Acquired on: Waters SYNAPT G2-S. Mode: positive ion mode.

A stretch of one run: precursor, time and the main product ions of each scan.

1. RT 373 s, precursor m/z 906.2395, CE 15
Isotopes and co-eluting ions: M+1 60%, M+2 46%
[207.0296, 30%], [221.0829, 36%], [266.9968, 24%], [281.0466, 48%], [341.0094, 83%], [355.0626, 94%], [357.0608, 24%], [429.0824, 100%], [431.0815, 29%], [906.2324, 26%]

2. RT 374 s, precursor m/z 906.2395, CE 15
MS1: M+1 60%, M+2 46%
[207.0285, 40%], [221.0790, 47%], [281.0428, 24%], [281.0493, 31%], [341.0088, 59%], [342.0153, 23%], [355.0635, 100%], [356.0623, 21%], [429.0785, 29%], [430.0818, 23%]

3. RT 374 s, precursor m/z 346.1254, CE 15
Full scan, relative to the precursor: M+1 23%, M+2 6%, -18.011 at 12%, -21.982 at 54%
[91.0523, 78%], [109.0996, 59%], [135.0834, 50%], [148.8795, 68%], [211.2007, 100%], [229.1434, 77%], [235.0627, 52%], [288.0146, 71%], [320.9324, 61%], [336.0878, 55%]

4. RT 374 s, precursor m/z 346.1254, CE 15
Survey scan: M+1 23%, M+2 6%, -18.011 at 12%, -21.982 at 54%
[79.0539, 70%], [163.0687, 93%], [181.0830, 91%], [186.0980, 69%], [212.2032, 76%], [226.1088, 70%], [274.1379, 100%], [310.1119, 81%], [313.0437, 85%], [334.7108, 87%]

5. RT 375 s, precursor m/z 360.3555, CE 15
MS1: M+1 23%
[66.9753, 1%], [74.8812, 2%], [79.1062, 1%], [91.0529, 13%], [228.8986, 2%], [268.2950, 58%], [269.2986, 11%], [283.0926, 1%], [306.1429, 2%], [360.3560, 100%]

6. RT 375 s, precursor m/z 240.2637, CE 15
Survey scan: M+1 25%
[98.9733, 12%], [107.0851, 21%], [121.0027, 12%], [134.0582, 26%], [135.0787, 12%], [151.0593, 12%], [154.0195, 20%], [221.1607, 17%], [222.1576, 11%], [240.2651, 100%]

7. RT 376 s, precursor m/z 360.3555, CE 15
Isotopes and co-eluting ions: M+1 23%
[72.0820, 1%], [91.0526, 12%], [149.0910, 1%], [163.0712, 2%], [177.0895, 2%], [204.1581, 1%], [261.1802, 2%], [268.2946, 60%], [269.2999, 13%], [360.3556, 100%]

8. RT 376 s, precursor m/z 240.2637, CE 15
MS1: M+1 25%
[79.0517, 7%], [93.0428, 12%], [98.9732, 21%], [105.0709, 10%], [148.1071, 7%], [190.1557, 7%], [195.1055, 9%], [207.0306, 7%], [221.1625, 8%], [240.2673, 100%]

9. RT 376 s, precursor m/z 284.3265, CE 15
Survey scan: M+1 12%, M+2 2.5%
[128.0793, 11%], [159.1059, 19%], [166.0868, 10%], [185.9922, 11%], [195.0908, 7%], [197.0801, 8%], [225.0743, 9%], [252.0602, 8%], [268.2604, 9%], [284.3260, 100%]

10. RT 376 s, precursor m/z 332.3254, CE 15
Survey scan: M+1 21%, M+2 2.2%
[58.0641, 1%], [91.0528, 18%], [92.0561, 2%], [240.2643, 50%], [241.2691, 8%], [332.3253, 100%]

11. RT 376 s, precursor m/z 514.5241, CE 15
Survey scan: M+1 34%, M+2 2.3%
[91.0519, 5%], [240.2656, 12%], [241.2684, 6%], [254.0976, 4%], [341.6560, 4%], [422.4642, 46%], [423.4580, 4%], [423.4672, 15%], [425.8345, 3%], [514.5241, 100%]

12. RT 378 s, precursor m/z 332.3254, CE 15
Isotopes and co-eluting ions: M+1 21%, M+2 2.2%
[91.0525, 19%], [92.0556, 1%], [240.2645, 50%], [241.2668, 9%], [332.3253, 100%]

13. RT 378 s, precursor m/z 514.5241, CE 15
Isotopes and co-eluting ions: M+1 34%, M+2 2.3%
[91.0521, 5%], [240.2640, 22%], [268.2971, 5%], [343.1167, 3%], [421.4117, 3%], [422.4643, 43%], [422.4761, 8%], [423.1867, 4%], [423.4682, 10%], [514.5247, 100%]

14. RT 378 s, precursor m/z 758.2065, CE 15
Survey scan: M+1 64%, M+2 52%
[147.0616, 21%], [207.0298, 36%], [221.0814, 30%], [281.0459, 100%], [282.0458, 39%], [341.0117, 29%], [355.0610, 26%], [429.0763, 35%], [503.0968, 36%], [758.2033, 37%]

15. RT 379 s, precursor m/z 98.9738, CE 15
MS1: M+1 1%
[50.9456, 100%], [50.9661, 29%], [57.9309, 52%], [64.0180, 29%], [64.0511, 29%], [72.9462, 35%], [74.0981, 77%], [82.0257, 46%], [91.0153, 62%], [91.9414, 34%]

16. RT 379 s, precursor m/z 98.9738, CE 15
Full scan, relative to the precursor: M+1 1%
[62.2064, 100%], [68.5647, 73%]

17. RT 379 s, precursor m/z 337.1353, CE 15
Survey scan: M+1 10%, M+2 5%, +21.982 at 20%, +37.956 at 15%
[83.0848, 12%], [127.8652, 8%], [137.0562, 10%], [154.0841, 100%], [155.0889, 17%], [182.0788, 49%], [258.9551, 12%], [260.0550, 9%], [265.0004, 8%], [321.2184, 8%]

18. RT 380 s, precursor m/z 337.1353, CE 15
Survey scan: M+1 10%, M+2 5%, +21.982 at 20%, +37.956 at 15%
[78.9862, 21%], [98.9735, 7%], [109.0624, 10%], [114.1247, 8%], [137.0566, 11%], [154.0830, 100%], [182.0775, 28%], [187.0399, 10%], [221.0920, 7%], [256.9584, 30%]

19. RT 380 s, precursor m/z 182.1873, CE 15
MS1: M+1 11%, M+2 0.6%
[76.0830, 15%], [79.9650, 15%], [81.0588, 14%], [83.0844, 32%], [98.9730, 31%], [136.1618, 17%], [145.9489, 20%], [154.0885, 37%], [168.1515, 18%], [182.1873, 100%]

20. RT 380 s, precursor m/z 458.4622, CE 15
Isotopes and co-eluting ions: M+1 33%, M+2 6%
[91.0523, 4%], [166.8388, 5%], [212.2349, 24%], [217.0839, 5%], [260.0880, 4%], [326.8892, 4%], [366.4017, 50%], [367.4033, 17%], [368.4113, 4%], [458.4635, 100%]

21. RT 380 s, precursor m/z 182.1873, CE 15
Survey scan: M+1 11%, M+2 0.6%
[55.0530, 16%], [83.0823, 25%], [98.9751, 33%], [100.1096, 27%], [109.0730, 14%], [119.9437, 13%], [149.0224, 42%], [154.0845, 62%], [165.0996, 29%], [182.1873, 100%]

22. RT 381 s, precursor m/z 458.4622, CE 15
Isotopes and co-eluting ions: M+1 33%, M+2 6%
[123.1162, 4%], [198.2218, 5%], [212.2335, 12%], [213.2339, 5%], [213.2409, 5%], [261.1628, 4%], [320.1287, 4%], [366.4047, 40%], [367.4090, 11%], [458.4627, 100%]

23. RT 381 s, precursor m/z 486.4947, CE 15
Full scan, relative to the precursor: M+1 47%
[83.0838, 9%], [212.2294, 11%], [212.2357, 11%], [240.2680, 12%], [243.0997, 11%], [287.8150, 9%], [294.9655, 13%], [394.4305, 47%], [395.4369, 22%], [486.4959, 100%]

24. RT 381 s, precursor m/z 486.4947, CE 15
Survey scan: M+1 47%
[212.2318, 10%], [240.2642, 14%], [292.3413, 6%], [336.1850, 5%], [394.4325, 33%], [394.4421, 13%], [395.4328, 12%], [395.4460, 7%], [481.4140, 6%], [486.4921, 100%]

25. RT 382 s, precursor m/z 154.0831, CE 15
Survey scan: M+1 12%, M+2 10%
[50.9365, 88%], [66.0235, 43%], [67.9942, 40%], [75.9248, 43%], [79.0552, 47%], [90.0429, 26%], [113.1049, 45%], [145.0220, 31%], [152.1809, 100%]

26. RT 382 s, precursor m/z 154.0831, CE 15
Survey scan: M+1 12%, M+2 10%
[72.1953, 97%], [100.8608, 100%], [121.8062, 69%], [122.3917, 51%], [143.9303, 91%]

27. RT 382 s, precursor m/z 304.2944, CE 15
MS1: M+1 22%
[91.0522, 22%], [135.8288, 2%], [138.0887, 2%], [153.9680, 2%], [212.2331, 55%], [213.2372, 12%], [230.2476, 2%], [271.2794, 3%], [280.1327, 2%], [304.2936, 100%]

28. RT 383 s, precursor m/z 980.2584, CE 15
[147.0626, 39%], [221.0791, 87%], [281.0433, 100%], [341.0121, 94%], [355.0645, 77%], [356.0636, 42%], [429.0799, 97%], [430.0782, 38%], [503.0966, 42%], [980.2507, 51%]

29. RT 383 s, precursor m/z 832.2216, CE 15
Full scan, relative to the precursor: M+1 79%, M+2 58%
[73.0465, 20%], [147.0648, 21%], [221.0805, 55%], [266.9945, 45%], [281.0423, 39%], [281.0485, 34%], [341.0087, 28%], [355.0631, 100%], [356.0617, 25%], [832.2269, 34%]

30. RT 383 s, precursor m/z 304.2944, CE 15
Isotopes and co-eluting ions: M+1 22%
[81.0559, 2%], [91.0528, 42%], [92.0551, 4%], [202.9655, 3%], [212.2337, 43%], [213.2372, 7%], [229.0823, 5%], [263.1846, 2%], [286.3116, 3%], [304.2940, 100%]

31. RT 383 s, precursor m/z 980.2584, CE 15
[207.0298, 52%], [221.0813, 58%], [281.0462, 93%], [282.0438, 35%], [341.0109, 100%], [342.0125, 36%], [355.0625, 86%], [356.0621, 31%], [429.0771, 63%], [980.2600, 84%]

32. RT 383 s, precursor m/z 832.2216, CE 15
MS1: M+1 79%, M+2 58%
[73.0454, 12%], [221.0817, 50%], [281.0459, 64%], [341.0101, 25%], [342.0120, 13%], [355.0629, 100%], [356.0634, 30%], [357.0619, 19%], [415.0320, 17%], [832.2216, 37%]

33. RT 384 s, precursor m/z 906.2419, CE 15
[207.0256, 21%], [221.0819, 62%], [266.9949, 24%], [281.0458, 72%], [341.0114, 70%], [355.0633, 100%], [356.0630, 35%], [429.0796, 64%], [430.0832, 56%], [906.2470, 32%]

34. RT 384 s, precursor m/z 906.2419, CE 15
[207.0271, 36%], [221.0803, 65%], [266.9937, 37%], [281.0451, 86%], [341.0116, 71%], [342.0121, 39%], [355.0620, 83%], [356.0631, 37%], [429.0793, 100%], [906.2397, 50%]

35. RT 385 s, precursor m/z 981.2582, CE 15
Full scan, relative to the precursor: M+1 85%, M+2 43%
[207.0283, 42%], [221.0767, 32%], [221.0843, 24%], [281.0460, 100%], [341.0135, 47%], [342.0092, 37%], [355.0640, 58%], [356.0639, 40%], [429.0800, 51%], [981.2501, 59%]

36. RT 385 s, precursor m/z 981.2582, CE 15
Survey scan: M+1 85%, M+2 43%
[207.0273, 28%], [221.0816, 41%], [222.0808, 27%], [281.0451, 100%], [283.0439, 24%], [341.0109, 33%], [355.0639, 57%], [429.0804, 36%], [430.0833, 27%], [981.2592, 60%]

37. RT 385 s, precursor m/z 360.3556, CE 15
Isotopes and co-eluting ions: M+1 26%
[78.9838, 2%], [91.0533, 13%], [92.0554, 2%], [137.0926, 2%], [169.1988, 2%], [186.7796, 2%], [222.0409, 2%], [268.2955, 37%], [269.2968, 9%], [360.3556, 100%]

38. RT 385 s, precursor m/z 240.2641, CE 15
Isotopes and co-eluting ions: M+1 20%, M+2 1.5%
[93.0669, 13%], [106.0653, 6%], [110.0692, 9%], [121.9699, 6%], [134.0947, 10%], [137.1029, 8%], [176.1060, 7%], [180.1711, 22%], [182.9229, 16%], [240.2643, 100%]

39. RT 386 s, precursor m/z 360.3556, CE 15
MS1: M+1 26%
[91.0530, 15%], [93.0709, 1%], [119.0835, 2%], [206.0440, 2%], [206.1156, 1%], [240.1257, 2%], [268.2945, 40%], [269.2918, 3%], [269.3017, 4%], [360.3552, 100%]

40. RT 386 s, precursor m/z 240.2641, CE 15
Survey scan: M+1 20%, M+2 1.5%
[98.9740, 20%], [109.0737, 26%], [116.9319, 25%], [118.0531, 16%], [130.0196, 44%], [135.0621, 23%], [148.1130, 30%], [152.1050, 14%], [196.0936, 20%], [240.2626, 100%]

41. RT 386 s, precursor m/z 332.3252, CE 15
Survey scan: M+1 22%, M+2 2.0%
[91.0531, 18%], [92.0567, 2%], [240.2642, 48%], [241.2680, 10%], [332.3250, 100%]

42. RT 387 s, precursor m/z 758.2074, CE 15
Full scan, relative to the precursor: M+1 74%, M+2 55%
[147.0626, 35%], [221.0806, 27%], [266.9929, 22%], [281.0456, 100%], [282.0436, 20%], [341.0128, 38%], [355.0635, 34%], [429.0784, 21%], [503.0981, 26%], [758.1974, 25%]

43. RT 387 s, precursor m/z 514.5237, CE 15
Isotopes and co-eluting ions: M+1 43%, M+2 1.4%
[91.0557, 3%], [226.2514, 3%], [240.2635, 35%], [346.9157, 3%], [422.4636, 70%], [423.4600, 11%], [423.4744, 3%], [424.4753, 4%], [448.8251, 5%], [514.5256, 100%]

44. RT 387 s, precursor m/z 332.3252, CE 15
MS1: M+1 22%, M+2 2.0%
[91.0531, 17%], [92.0560, 1%], [240.2645, 41%], [241.2678, 9%], [332.3250, 100%]

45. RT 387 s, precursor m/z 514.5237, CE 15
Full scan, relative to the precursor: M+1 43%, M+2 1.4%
[226.2494, 4%], [240.2621, 13%], [240.2683, 6%], [403.1108, 3%], [422.4649, 43%], [423.4664, 10%], [423.4781, 6%], [424.4680, 4%], [496.2332, 4%], [514.5236, 100%]

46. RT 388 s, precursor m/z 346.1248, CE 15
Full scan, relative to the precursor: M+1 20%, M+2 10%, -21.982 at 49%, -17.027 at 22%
[78.9847, 72%], [89.0058, 65%], [105.0686, 80%], [163.0727, 58%], [180.0997, 62%], [204.9814, 65%], [211.2047, 51%], [229.8957, 100%], [249.1309, 56%], [338.6919, 58%]

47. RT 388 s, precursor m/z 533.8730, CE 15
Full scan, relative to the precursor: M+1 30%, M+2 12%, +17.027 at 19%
[147.0614, 72%], [161.9416, 61%], [177.0885, 63%], [228.0596, 58%], [267.1482, 58%], [281.0411, 64%], [281.0490, 100%], [314.2791, 57%], [497.1992, 66%], [518.3840, 72%]

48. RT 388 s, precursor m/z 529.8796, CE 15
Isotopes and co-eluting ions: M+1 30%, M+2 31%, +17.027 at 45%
[264.2553, 64%], [267.1574, 96%], [278.0018, 53%], [283.2538, 55%], [288.9043, 51%], [315.8084, 45%], [386.2327, 58%], [468.1736, 77%], [496.1653, 74%], [519.3203, 100%]

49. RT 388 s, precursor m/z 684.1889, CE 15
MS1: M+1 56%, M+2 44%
[221.0793, 48%], [281.0453, 48%], [341.0083, 100%], [341.0162, 45%], [342.0126, 77%], [355.0620, 52%], [356.0642, 29%], [429.0784, 57%], [430.0800, 31%], [684.1945, 41%]

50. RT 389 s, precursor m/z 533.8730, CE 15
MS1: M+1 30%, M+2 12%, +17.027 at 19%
[147.0611, 76%], [215.8779, 47%], [229.1556, 91%], [258.8945, 54%], [281.0483, 100%], [350.1884, 61%], [358.7054, 75%], [365.1588, 63%], [414.9842, 50%], [478.8604, 48%]

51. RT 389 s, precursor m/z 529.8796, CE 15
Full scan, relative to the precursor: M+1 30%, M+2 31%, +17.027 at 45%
[176.0005, 60%], [226.0796, 59%], [260.1254, 46%], [260.8564, 50%], [298.1019, 47%], [379.1326, 69%], [388.7764, 47%], [422.4640, 63%], [447.5121, 86%], [470.2758, 100%]

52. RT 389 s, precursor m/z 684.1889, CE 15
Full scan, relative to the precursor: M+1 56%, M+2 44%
[147.0642, 48%], [207.0296, 39%], [221.0777, 43%], [266.9879, 40%], [341.0114, 100%], [342.0109, 50%], [355.0603, 53%], [429.0723, 44%], [429.0804, 51%], [430.0808, 41%]

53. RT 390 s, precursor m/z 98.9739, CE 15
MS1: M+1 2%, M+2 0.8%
[56.0016, 94%], [60.9260, 100%], [62.9205, 54%], [71.0218, 63%], [72.9594, 49%], [84.0271, 43%], [86.1119, 43%], [89.0844, 66%]

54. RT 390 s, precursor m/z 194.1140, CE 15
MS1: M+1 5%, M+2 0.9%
[95.0471, 21%], [95.0819, 35%], [96.0798, 36%], [107.0480, 87%], [108.0512, 16%], [135.0432, 100%], [136.0472, 39%], [149.0957, 32%], [176.0819, 42%], [179.1149, 20%]

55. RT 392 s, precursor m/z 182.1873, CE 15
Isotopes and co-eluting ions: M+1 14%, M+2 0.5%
[57.0606, 30%], [93.0584, 29%], [106.0643, 66%], [107.9060, 22%], [137.0637, 29%], [157.0368, 22%], [164.8744, 32%], [165.0997, 23%], [170.0650, 34%], [182.1902, 100%]

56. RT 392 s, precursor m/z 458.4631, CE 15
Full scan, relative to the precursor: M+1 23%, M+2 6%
[212.2352, 25%], [213.2316, 3%], [213.2432, 4%], [305.1603, 4%], [366.4035, 52%], [367.4044, 10%], [368.4065, 6%], [387.0238, 4%], [429.0743, 3%], [458.4634, 100%]

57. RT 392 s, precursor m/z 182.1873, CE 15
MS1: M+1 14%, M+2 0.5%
[98.9747, 100%], [100.1116, 35%], [103.0527, 16%], [106.0637, 33%], [111.0765, 41%], [150.1249, 22%], [154.0822, 41%], [154.0876, 43%], [182.1867, 93%]

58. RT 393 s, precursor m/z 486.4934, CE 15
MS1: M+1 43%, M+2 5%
[140.1031, 4%], [153.0856, 5%], [203.0855, 6%], [212.2345, 11%], [260.1308, 4%], [321.3714, 7%], [332.1551, 4%], [349.0661, 6%], [394.4332, 44%], [486.4962, 100%]

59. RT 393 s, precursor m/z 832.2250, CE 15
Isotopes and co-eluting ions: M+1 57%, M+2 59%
[221.0804, 31%], [222.0789, 16%], [281.0459, 87%], [282.0449, 17%], [326.9595, 15%], [341.0113, 20%], [355.0627, 100%], [356.0616, 33%], [357.0621, 16%], [832.2248, 32%]

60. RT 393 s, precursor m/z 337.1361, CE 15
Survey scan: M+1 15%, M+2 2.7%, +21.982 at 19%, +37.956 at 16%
[83.0839, 8%], [109.0651, 12%], [154.0838, 100%], [155.0881, 11%], [182.0793, 36%], [184.0806, 8%], [188.1105, 10%], [256.9610, 10%], [296.9163, 8%], [321.3262, 7%]

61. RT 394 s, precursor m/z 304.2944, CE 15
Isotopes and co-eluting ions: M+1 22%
[60.0517, 3%], [88.0580, 5%], [91.0528, 42%], [92.0551, 5%], [110.0677, 2%], [131.0856, 4%], [171.1137, 3%], [212.2323, 56%], [213.2395, 4%], [304.2945, 100%]

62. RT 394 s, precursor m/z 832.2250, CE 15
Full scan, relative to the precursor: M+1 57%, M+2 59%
[207.0282, 20%], [221.0804, 42%], [266.9935, 24%], [281.0466, 71%], [282.0471, 11%], [341.0100, 30%], [355.0616, 100%], [356.0619, 28%], [357.0623, 14%], [832.2298, 34%]

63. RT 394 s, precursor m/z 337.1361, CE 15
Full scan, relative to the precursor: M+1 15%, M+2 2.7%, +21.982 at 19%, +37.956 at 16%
[94.0389, 12%], [98.0580, 16%], [108.0788, 12%], [126.0919, 12%], [137.0568, 12%], [154.0838, 100%], [166.0831, 17%], [182.0786, 92%], [183.0798, 14%], [251.1329, 11%]

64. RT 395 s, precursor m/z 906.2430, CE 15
[147.0639, 24%], [207.0281, 36%], [221.0789, 42%], [281.0458, 64%], [341.0133, 54%], [355.0642, 100%], [356.0668, 36%], [429.0827, 74%], [430.0834, 36%], [906.2446, 55%]

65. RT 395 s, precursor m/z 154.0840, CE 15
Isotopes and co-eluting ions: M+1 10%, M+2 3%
[68.0467, 42%], [68.2557, 100%], [77.8818, 36%], [124.7126, 54%], [133.8518, 46%]

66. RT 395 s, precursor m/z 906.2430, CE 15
[207.0268, 31%], [221.0799, 73%], [266.9964, 30%], [281.0448, 100%], [341.0109, 85%], [342.0117, 32%], [355.0612, 81%], [429.0865, 54%], [430.0821, 40%], [906.2306, 32%]

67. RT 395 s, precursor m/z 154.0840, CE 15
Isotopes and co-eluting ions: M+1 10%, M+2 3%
[57.0201, 100%], [109.0647, 36%], [139.0599, 59%], [152.0052, 54%], [152.0613, 92%]

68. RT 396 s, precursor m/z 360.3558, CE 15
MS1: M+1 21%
[79.0538, 1%], [90.0174, 2%], [91.0527, 14%], [118.0842, 1%], [155.0914, 1%], [194.0621, 2%], [268.2948, 36%], [269.3005, 7%], [307.9330, 2%], [360.3569, 100%]

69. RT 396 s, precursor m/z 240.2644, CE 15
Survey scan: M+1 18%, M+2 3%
[93.0664, 18%], [138.0309, 15%], [142.0610, 22%], [155.0819, 18%], [182.0550, 15%], [185.0809, 28%], [185.2086, 20%], [193.0152, 21%], [193.7955, 27%], [240.2640, 100%]

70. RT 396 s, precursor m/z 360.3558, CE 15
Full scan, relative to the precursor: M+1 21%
[91.0526, 16%], [92.0566, 3%], [105.0674, 2%], [107.0848, 2%], [163.0702, 1%], [177.0878, 2%], [217.7549, 1%], [268.2951, 57%], [269.2961, 11%], [360.3561, 100%]

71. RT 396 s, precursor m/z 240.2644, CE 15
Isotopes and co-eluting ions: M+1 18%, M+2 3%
[92.0537, 21%], [98.9720, 48%], [140.9659, 22%], [155.0592, 87%], [180.1373, 40%], [192.9780, 23%], [192.9961, 28%], [205.1290, 22%], [224.0807, 87%], [240.2622, 100%]

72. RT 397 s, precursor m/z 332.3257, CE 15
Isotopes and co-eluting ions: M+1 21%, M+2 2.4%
[91.0532, 19%], [92.0554, 2%], [240.2642, 50%], [241.2673, 9%], [242.2711, 1%], [332.3249, 100%]

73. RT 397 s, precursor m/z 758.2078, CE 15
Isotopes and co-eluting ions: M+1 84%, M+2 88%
[73.0454, 15%], [147.0628, 15%], [207.0265, 16%], [221.0805, 44%], [281.0476, 100%], [282.0453, 24%], [415.0277, 28%], [429.0823, 19%], [503.0975, 17%], [758.2125, 28%]

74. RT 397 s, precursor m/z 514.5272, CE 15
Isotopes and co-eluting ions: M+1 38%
[58.0631, 3%], [186.8697, 2%], [226.2479, 2%], [240.2641, 32%], [302.7439, 3%], [398.7836, 3%], [422.4656, 41%], [423.4703, 10%], [424.4712, 2%], [514.5230, 100%]

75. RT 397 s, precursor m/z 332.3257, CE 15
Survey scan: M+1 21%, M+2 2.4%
[91.0529, 20%], [240.2644, 47%], [241.2681, 8%], [242.2736, 2%], [332.3253, 100%]

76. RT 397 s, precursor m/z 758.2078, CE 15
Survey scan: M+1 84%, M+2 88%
[147.0614, 13%], [207.0323, 13%], [281.0454, 100%], [282.0450, 15%], [341.0123, 31%], [355.0632, 14%], [415.0248, 17%], [503.0956, 12%], [758.2018, 16%], [758.2140, 18%]

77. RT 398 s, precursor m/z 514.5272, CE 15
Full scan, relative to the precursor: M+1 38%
[129.8255, 7%], [226.2490, 8%], [240.2641, 31%], [254.0949, 3%], [300.9030, 5%], [319.1701, 4%], [422.4626, 61%], [423.4678, 16%], [424.4695, 4%], [514.5251, 100%]

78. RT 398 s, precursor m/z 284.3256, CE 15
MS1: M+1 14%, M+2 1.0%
[120.0778, 13%], [138.9517, 23%], [140.9668, 14%], [144.0076, 10%], [168.1719, 8%], [180.1080, 18%], [201.9902, 9%], [222.0171, 17%], [254.0673, 14%], [284.3266, 100%]

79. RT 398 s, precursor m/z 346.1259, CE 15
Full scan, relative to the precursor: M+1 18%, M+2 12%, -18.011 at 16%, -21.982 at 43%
[51.0400, 53%], [61.9623, 55%], [78.9831, 70%], [131.0853, 73%], [149.0542, 64%], [159.0058, 82%], [181.0840, 64%], [204.9794, 100%], [293.1568, 72%], [315.1855, 58%]

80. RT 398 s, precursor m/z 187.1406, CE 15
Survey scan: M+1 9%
[78.9850, 66%], [93.0581, 61%], [96.0434, 42%], [124.1108, 30%], [125.1054, 19%], [127.0184, 25%], [145.0795, 24%], [147.0081, 19%], [148.0792, 29%], [170.7945, 100%]

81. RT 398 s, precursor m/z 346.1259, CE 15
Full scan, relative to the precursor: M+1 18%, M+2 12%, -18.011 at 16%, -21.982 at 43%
[166.0793, 74%], [178.1430, 89%], [180.1001, 79%], [189.0822, 94%], [200.0439, 79%], [209.0985, 92%], [221.0956, 90%], [226.1033, 89%], [241.2715, 100%], [259.0620, 76%]

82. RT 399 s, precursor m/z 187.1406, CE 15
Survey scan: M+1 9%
[79.0529, 36%], [91.0513, 35%], [106.0631, 27%], [127.0844, 27%], [143.1122, 21%], [147.0670, 23%], [149.0241, 22%], [162.1023, 27%], [168.0441, 27%], [171.0498, 100%]

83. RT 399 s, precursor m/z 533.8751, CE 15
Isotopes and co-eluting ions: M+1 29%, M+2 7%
[130.1134, 66%], [281.0457, 83%], [282.0580, 83%], [321.1245, 71%], [343.1502, 77%], [395.0883, 65%], [404.8493, 65%], [447.6699, 70%], [479.8952, 61%], [481.8826, 100%]

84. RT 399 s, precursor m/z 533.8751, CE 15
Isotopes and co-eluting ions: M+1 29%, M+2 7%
[147.0611, 48%], [149.0460, 43%], [180.1014, 47%], [281.0477, 100%], [282.0499, 54%], [415.0370, 44%], [423.1417, 45%], [438.9019, 60%], [455.1737, 45%], [519.3727, 41%]

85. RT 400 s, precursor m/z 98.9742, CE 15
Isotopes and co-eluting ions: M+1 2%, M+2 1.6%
[53.9388, 100%], [58.0302, 87%], [60.9103, 45%], [64.9769, 55%], [77.8901, 68%], [79.9581, 55%], [86.8898, 62%], [88.9982, 40%], [90.0761, 81%], [97.0205, 53%]

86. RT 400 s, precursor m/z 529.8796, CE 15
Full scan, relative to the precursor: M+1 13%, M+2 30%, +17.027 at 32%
[60.0113, 50%], [81.0694, 65%], [162.9638, 100%], [169.9288, 42%], [188.0701, 50%], [195.9220, 49%], [209.1269, 42%], [231.2827, 58%], [360.1457, 51%], [455.4870, 49%]

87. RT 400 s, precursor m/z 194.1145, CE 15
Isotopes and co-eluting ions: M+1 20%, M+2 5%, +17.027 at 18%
[79.0515, 30%], [89.0341, 36%], [107.0455, 100%], [110.0554, 18%], [117.0520, 17%], [123.0909, 29%], [135.0400, 100%], [152.0792, 53%], [155.0601, 38%], [168.0997, 27%]

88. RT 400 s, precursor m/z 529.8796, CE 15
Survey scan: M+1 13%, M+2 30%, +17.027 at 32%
[85.0628, 61%], [123.0400, 64%], [185.0820, 71%], [213.1173, 100%], [229.1209, 78%], [242.1184, 85%], [359.0956, 68%], [377.1729, 63%], [383.1895, 63%], [415.3735, 75%]

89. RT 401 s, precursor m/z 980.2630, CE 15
[147.0634, 26%], [221.0813, 43%], [281.0463, 100%], [282.0440, 26%], [341.0117, 56%], [355.0660, 72%], [429.0819, 52%], [430.0803, 28%], [503.0946, 26%], [980.2560, 46%]

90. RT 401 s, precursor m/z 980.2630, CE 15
[147.0636, 16%], [207.0261, 25%], [221.0795, 32%], [281.0468, 100%], [341.0114, 34%], [355.0634, 35%], [429.0846, 28%], [431.0803, 26%], [503.0920, 18%], [980.2581, 61%]

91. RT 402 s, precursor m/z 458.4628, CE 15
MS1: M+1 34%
[91.0510, 6%], [91.0555, 16%], [112.0827, 5%], [175.0723, 8%], [212.2340, 33%], [286.0798, 7%], [316.1426, 8%], [366.3992, 51%], [367.4030, 15%], [458.4646, 100%]

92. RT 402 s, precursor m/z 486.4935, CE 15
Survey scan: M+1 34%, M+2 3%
[197.0905, 6%], [212.2352, 8%], [252.0594, 6%], [261.1232, 6%], [361.1667, 8%], [394.4343, 67%], [395.4373, 9%], [411.0782, 6%], [480.3777, 9%], [486.4949, 100%]

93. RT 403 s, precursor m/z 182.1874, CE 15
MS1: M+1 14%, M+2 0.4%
[93.0539, 40%], [99.0742, 29%], [109.0647, 32%], [121.0774, 56%], [125.0310, 37%], [137.0670, 23%], [140.0307, 20%], [150.0339, 28%], [165.0971, 23%], [182.1886, 100%]

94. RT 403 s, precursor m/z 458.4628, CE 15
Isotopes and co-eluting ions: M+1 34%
[212.2316, 15%], [212.2388, 8%], [213.2400, 7%], [229.1541, 12%], [315.0544, 6%], [316.1825, 6%], [350.3450, 8%], [366.4014, 73%], [367.4053, 25%], [458.4648, 100%]

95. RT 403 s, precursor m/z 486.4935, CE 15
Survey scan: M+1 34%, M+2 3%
[91.0508, 5%], [162.0891, 5%], [213.2324, 6%], [240.2644, 7%], [241.2700, 7%], [334.1176, 6%], [394.4341, 40%], [395.4379, 27%], [461.5284, 7%], [486.4919, 100%]

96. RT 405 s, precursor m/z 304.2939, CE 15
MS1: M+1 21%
[57.9597, 2%], [91.0532, 24%], [137.9476, 3%], [143.1506, 3%], [208.2590, 3%], [212.2332, 84%], [213.2385, 12%], [217.8383, 2%], [218.0688, 6%], [304.2945, 100%]

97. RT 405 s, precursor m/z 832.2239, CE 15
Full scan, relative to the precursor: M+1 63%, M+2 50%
[147.0639, 17%], [221.0794, 26%], [266.9949, 26%], [281.0447, 60%], [341.0121, 25%], [355.0624, 100%], [356.0628, 18%], [415.0315, 18%], [429.0799, 17%], [832.2176, 24%]

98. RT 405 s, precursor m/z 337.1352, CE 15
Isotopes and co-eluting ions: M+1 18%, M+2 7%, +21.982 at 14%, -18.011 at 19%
[79.0515, 5%], [109.0642, 4%], [137.0579, 8%], [154.0834, 100%], [155.0870, 11%], [182.0789, 22%], [183.0812, 5%], [256.9594, 6%], [306.1980, 4%], [320.2238, 6%]

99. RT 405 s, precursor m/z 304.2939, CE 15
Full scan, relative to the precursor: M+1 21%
[58.0646, 4%], [91.0527, 38%], [92.0562, 5%], [139.1266, 3%], [171.0766, 2%], [212.2320, 55%], [213.2312, 2%], [213.2365, 9%], [289.1339, 2%], [304.2943, 100%]

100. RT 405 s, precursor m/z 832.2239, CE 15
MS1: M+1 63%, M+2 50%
[221.0808, 60%], [266.9914, 23%], [266.9965, 16%], [281.0451, 54%], [341.0105, 15%], [355.0617, 100%], [356.0630, 44%], [357.0623, 19%], [415.0286, 25%], [832.2288, 43%]

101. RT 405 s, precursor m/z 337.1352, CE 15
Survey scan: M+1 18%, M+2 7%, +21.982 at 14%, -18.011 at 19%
[126.0892, 11%], [149.1035, 4%], [154.0838, 100%], [155.0851, 12%], [182.0778, 28%], [200.1263, 4%], [233.1895, 7%], [256.9604, 7%], [279.1306, 4%], [333.7795, 5%]

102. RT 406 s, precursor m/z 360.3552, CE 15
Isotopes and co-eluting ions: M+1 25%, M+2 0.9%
[91.0533, 19%], [92.0571, 3%], [135.0784, 2%], [189.0889, 1%], [193.0809, 2%], [224.0918, 1%], [268.2953, 26%], [269.2991, 8%], [269.8313, 1%], [360.3564, 100%]

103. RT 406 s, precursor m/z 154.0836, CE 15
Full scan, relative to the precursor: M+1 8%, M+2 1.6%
[63.5829, 20%], [99.0400, 100%], [115.0516, 62%]

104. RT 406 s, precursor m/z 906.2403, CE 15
[221.0795, 64%], [266.9934, 46%], [281.0451, 70%], [341.0119, 100%], [342.0115, 24%], [355.0619, 73%], [356.0639, 43%], [429.0814, 73%], [430.0853, 33%], [906.2454, 48%]

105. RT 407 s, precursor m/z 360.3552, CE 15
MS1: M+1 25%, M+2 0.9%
[58.0634, 1%], [91.0525, 20%], [149.0947, 1%], [194.1142, 1%], [217.0899, 2%], [236.0643, 2%], [268.2934, 39%], [269.2982, 9%], [345.1510, 3%], [360.3557, 100%]

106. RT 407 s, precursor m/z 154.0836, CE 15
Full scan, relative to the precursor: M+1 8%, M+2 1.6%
[69.2886, 65%], [123.1168, 100%], [137.0694, 49%], [151.0540, 52%]

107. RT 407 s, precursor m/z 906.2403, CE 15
[221.0796, 65%], [266.9941, 29%], [281.0449, 38%], [282.0450, 27%], [341.0081, 52%], [355.0639, 96%], [356.0658, 49%], [357.0587, 23%], [429.0792, 100%], [906.2337, 57%]

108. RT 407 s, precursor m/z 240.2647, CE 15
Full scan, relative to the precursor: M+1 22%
[69.0702, 15%], [91.0560, 20%], [121.0604, 16%], [135.0782, 14%], [136.1099, 14%], [152.1043, 19%], [158.9734, 16%], [202.1128, 14%], [223.0780, 15%], [240.2657, 100%]

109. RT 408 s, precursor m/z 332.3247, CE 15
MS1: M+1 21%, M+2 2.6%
[91.0531, 20%], [92.0563, 2%], [240.2639, 44%], [241.2672, 11%], [332.3244, 100%]

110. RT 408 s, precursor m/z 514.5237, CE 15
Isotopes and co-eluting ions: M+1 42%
[240.2644, 33%], [241.2691, 7%], [270.7006, 4%], [421.1707, 4%], [422.4633, 45%], [423.4594, 4%], [423.4691, 10%], [444.3929, 3%], [484.3876, 3%], [514.5248, 100%]

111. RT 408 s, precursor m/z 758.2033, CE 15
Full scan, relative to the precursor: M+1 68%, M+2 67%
[147.0635, 29%], [221.0828, 39%], [281.0455, 100%], [282.0468, 54%], [341.0100, 42%], [342.0134, 22%], [355.0633, 25%], [415.0305, 17%], [503.1039, 21%], [758.2045, 36%]

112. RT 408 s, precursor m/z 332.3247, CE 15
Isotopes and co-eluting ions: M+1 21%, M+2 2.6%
[91.0533, 17%], [92.0555, 2%], [240.2641, 48%], [241.2681, 9%], [332.3246, 100%]

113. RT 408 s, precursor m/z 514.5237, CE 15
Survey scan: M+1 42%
[240.2632, 27%], [241.2660, 10%], [253.1575, 5%], [352.2804, 4%], [377.2138, 14%], [422.4474, 6%], [422.4589, 25%], [422.4671, 22%], [423.4630, 9%], [514.5226, 100%]

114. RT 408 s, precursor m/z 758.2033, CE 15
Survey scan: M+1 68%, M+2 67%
[147.0643, 25%], [221.0790, 45%], [281.0443, 100%], [282.0457, 20%], [341.0101, 45%], [342.0103, 20%], [415.0237, 20%], [429.0842, 28%], [503.0984, 21%], [758.2068, 54%]

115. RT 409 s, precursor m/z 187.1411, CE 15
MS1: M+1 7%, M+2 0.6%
[106.0610, 100%], [112.0757, 71%], [116.9988, 79%], [117.8800, 89%], [140.9657, 95%], [149.0235, 87%], [151.1213, 93%], [167.0429, 57%], [169.1302, 63%], [184.9235, 81%]

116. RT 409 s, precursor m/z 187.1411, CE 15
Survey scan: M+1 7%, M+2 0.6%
[103.0531, 100%], [107.0833, 22%], [116.0148, 21%], [125.1134, 28%], [133.0593, 38%], [143.0615, 25%], [151.0231, 41%], [152.1023, 25%], [152.1073, 27%], [187.1428, 21%]

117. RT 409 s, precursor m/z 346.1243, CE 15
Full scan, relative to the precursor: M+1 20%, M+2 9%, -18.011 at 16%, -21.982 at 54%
[67.0540, 73%], [70.9342, 71%], [71.0484, 77%], [92.0570, 80%], [107.0480, 100%], [135.1129, 71%], [209.9745, 86%], [259.0631, 75%], [300.8880, 77%], [331.2646, 100%]

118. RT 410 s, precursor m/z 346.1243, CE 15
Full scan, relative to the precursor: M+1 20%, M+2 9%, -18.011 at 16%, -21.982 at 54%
[91.0524, 100%], [95.0869, 62%], [135.0786, 74%], [180.1005, 79%], [181.1211, 71%], [187.1169, 55%], [211.2020, 68%], [255.2396, 67%], [287.0543, 56%], [288.0029, 79%]
